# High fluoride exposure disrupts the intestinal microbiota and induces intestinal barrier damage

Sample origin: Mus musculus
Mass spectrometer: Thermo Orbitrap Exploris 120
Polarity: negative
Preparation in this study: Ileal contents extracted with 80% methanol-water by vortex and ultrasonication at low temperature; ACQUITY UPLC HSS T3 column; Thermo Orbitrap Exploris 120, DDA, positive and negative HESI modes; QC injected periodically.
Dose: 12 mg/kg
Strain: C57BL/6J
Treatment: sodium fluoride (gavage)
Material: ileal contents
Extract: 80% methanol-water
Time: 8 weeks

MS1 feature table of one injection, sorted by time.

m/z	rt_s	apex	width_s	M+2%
257.1753	302	1.1e6	2	-
593.3331	302	6.7e5	3	-
225.0611	302	6.6e5	81	-
928.6507	302	6.5e5	3	-
572.2384	302	4.9e5	4	-
543.3081	302	4.1e5	2	-
433.2592	302	1.7e6	3	-
879.5975	302	1.1e6	3	24
888.6014	302	8.0e5	2	23
479.2642	302	4.3e5	2	-
443.2789	302	1.1e6	3	-
449.2538	302	1.1e6	3	-
489.2851	302	8.7e5	2	-
349.2366	302	4.8e5	2	-
488.3088	302	4.6e5	5	-
293.1755	302	2.6e6	3	-
399.3218	302	1.3e6	2	-
483.2727	302	1.2e6	21	-
448.2155	302	7.7e5	8	-
479.3377	302	6.8e5	3	-
469.2958	303	6.5e5	2	-
501.3437	303	5.6e5	2	-
484.3277	303	3.9e5	2	-
473.3267	303	5.7e5	4	-
465.3217	303	1.6e6	3	-
419.3157	303	6.4e5	2	-
567.2938	303	4.3e5	3	-
999.6192	303	3.8e5	2	-
907.5928	304	2.9e6	3	21
453.2428	304	5.4e5	6	-
538.3513	304	4.7e5	3	-
921.5729	304	4.3e5	6	-
283.0674	304	3.8e5	7	-
487.2469	304	1.5e6	3	35
937.5690	304	1.3e6	5	26
590.3241	304	1.3e6	3	32
485.3264	304	1.2e6	3	-
889.5810	304	1.1e6	2	-
426.2486	304	4.5e5	3	-
489.1939	304	9.9e5	4	-
944.6237	304	8.0e5	2	-
779.5446	304	7.1e5	2	-
531.3298	304	6.7e5	3	-
427.2420	304	5.3e5	3	-
555.2972	304	4.9e5	9	-
457.2571	304	4.6e5	2	-
440.3007	304	8.8e5	1	-
305.1751	304	4.8e5	3	-
481.3166	304	4.4e5	7	-
425.2453	305	1.5e6	3	-
434.3117	305	6.8e5	2	-
531.2819	305	5.1e5	6	-
374.1820	305	6.8e5	2	-
501.2868	305	6.0e5	6	-
489.3214	305	8.9e5	3	-
629.3310	305	4.0e5	6	-
721.5246	306	2.7e6	2	13
481.2981	306	1.0e6	29	-
446.2359	306	8.0e5	3	-
607.1295	306	6.1e5	5	-
703.5138	306	5.4e5	2	-
479.3187	306	5.4e5	33	-
457.2951	306	4.0e5	4	-
535.3271	306	4.0e5	2	-
349.2140	306	1.5e6	3	33
251.1318	306	4.0e5	9	-
476.0758	306	3.8e5	2	-
413.1625	306	1.7e6	3	-
433.2585	306	1.7e6	6	-
277.7696	306	6.2e5	4	-
785.5540	306	4.1e5	3	-
381.2244	306	3.8e5	2	-
387.2530	306	2.4e6	3	-
511.3032	306	4.1e5	23	-
487.3412	307	4.4e5	3	-
879.5972	307	1.2e6	2	19
499.1998	307	1.1e6	7	-
419.3156	307	8.0e5	3	-
398.1997	307	7.4e5	7	-
477.3213	307	6.9e5	6	-
571.2361	307	3.9e5	2	-
447.3106	307	3.1e6	3	-
873.6076	308	1.5e6	2	20
863.6031	308	8.7e5	3	15
547.2360	308	8.5e5	3	-
724.3228	308	7.5e5	9	-
373.2012	308	4.0e5	2	-
537.3429	308	3.9e5	5	-
491.2097	308	2.4e6	3	8
493.3162	308	2.3e6	3	-
511.3259	308	1.1e6	3	-
501.2967	308	9.8e5	2	86
539.2133	308	7.1e5	3	37
385.2221	308	5.8e5	2	-
533.3104	308	4.8e5	3	-
491.3007	308	4.3e5	6	-
783.5763	308	2.8e6	2	16
427.2611	308	1.7e6	3	31
857.6128	308	1.4e6	2	16
363.2529	308	9.7e5	2	-
